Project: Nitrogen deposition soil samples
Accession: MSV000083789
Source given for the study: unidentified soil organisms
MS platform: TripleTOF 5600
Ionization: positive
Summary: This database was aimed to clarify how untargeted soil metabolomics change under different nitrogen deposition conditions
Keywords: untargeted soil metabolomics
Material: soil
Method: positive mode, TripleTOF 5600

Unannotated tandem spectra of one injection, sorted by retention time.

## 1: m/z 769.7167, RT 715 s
88.1129 (2), 102.1263 (11), 122.0939 (4), 195.0036 (5), 355.2996 (8), 384.3180 (23), 384.3391 (5), 386.3349 (3), 401.3319 (5), 401.3499 (15), 470.4289 (39), 470.4497 (5), 487.4630 (23), 509.5026 (4), 646.6576 (4), 665.5881 (6), 751.7087 (100), 769.7172 (7)

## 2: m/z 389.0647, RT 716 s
73.0490 (2), 116.9674 (43), 134.9782 (3), 195.0348 (100), 267.0042 (7), 268.0033 (29), 347.3127 (8)

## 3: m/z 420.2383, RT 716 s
60.0828 (8), 73.0663 (54), 80.0495 (15), 107.0483 (30), 107.0554 (7), 119.0826 (11), 133.0619 (12), 133.0806 (16), 145.0627 (12), 147.0800 (46), 149.0225 (31), 163.0804 (81), 171.1428 (18), 215.1224 (15), 215.1320 (8), 265.1265 (11), 279.1575 (17), 335.1295 (100)

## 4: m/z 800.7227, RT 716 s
384.3235 (40), 401.3533 (36), 665.5809 (80), 665.6090 (100), 683.6142 (28), 701.6110 (87), 701.6691 (9), 702.6181 (5), 751.6733 (3), 800.7261 (64)

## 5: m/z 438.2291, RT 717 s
77.0413 (2), 91.0562 (35), 94.0652 (2), 105.0737 (15), 107.0508 (19), 107.9676 (13), 109.0645 (4), 133.0649 (49), 145.0683 (7), 147.0809 (7), 163.0724 (31), 181.0865 (13), 223.1099 (6), 271.1270 (10), 353.1385 (100)

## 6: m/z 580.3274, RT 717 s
46.0750 (2), 81.0729 (5), 95.0856 (7), 106.0877 (6), 109.0984 (5), 266.2768 (16), 280.3027 (8), 284.2917 (15), 284.3039 (2), 296.2902 (4), 338.3479 (4), 562.5358 (33), 562.5571 (100), 562.5907 (14), 580.3252 (30)

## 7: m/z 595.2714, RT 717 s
195.0379 (2), 284.3027 (1), 339.3359 (4), 577.5773 (17), 595.2723 (100)

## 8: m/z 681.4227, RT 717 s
100.1125 (4), 117.1395 (1), 364.3618 (11), 381.1403 (2), 381.3853 (38), 509.4934 (2), 608.3901 (1), 627.6126 (2), 645.6287 (100), 663.6368 (27), 664.4403 (1), 681.4142 (10)

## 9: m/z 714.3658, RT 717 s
105.0715 (7), 163.0749 (20), 364.3453 (11), 364.3658 (16), 381.3896 (100), 386.3477 (17), 403.3660 (10), 414.3624 (8), 414.3809 (11), 415.3746 (16), 441.3075 (9), 551.4904 (8), 645.6188 (22), 645.6490 (29), 669.6334 (22), 681.4174 (9), 681.6570 (9), 696.6533 (38)

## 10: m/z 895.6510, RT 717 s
116.9684 (9), 116.9843 (1), 134.9755 (2), 195.0355 (68), 540.2454 (1), 665.5697 (7), 665.6067 (46), 683.5973 (5), 683.6276 (2), 683.6461 (3), 701.6042 (36), 701.6437 (9), 702.6404 (15), 725.6093 (5), 895.6447 (100)

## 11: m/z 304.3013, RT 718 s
58.0670 (9), 91.0549 (100), 94.0678 (5), 212.2367 (38)

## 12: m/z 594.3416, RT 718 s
60.0474 (5), 60.0818 (8), 81.0710 (3), 83.0876 (3), 282.2760 (23), 306.3149 (24), 338.3549 (26), 355.0706 (13), 576.5661 (100), 594.3441 (89)
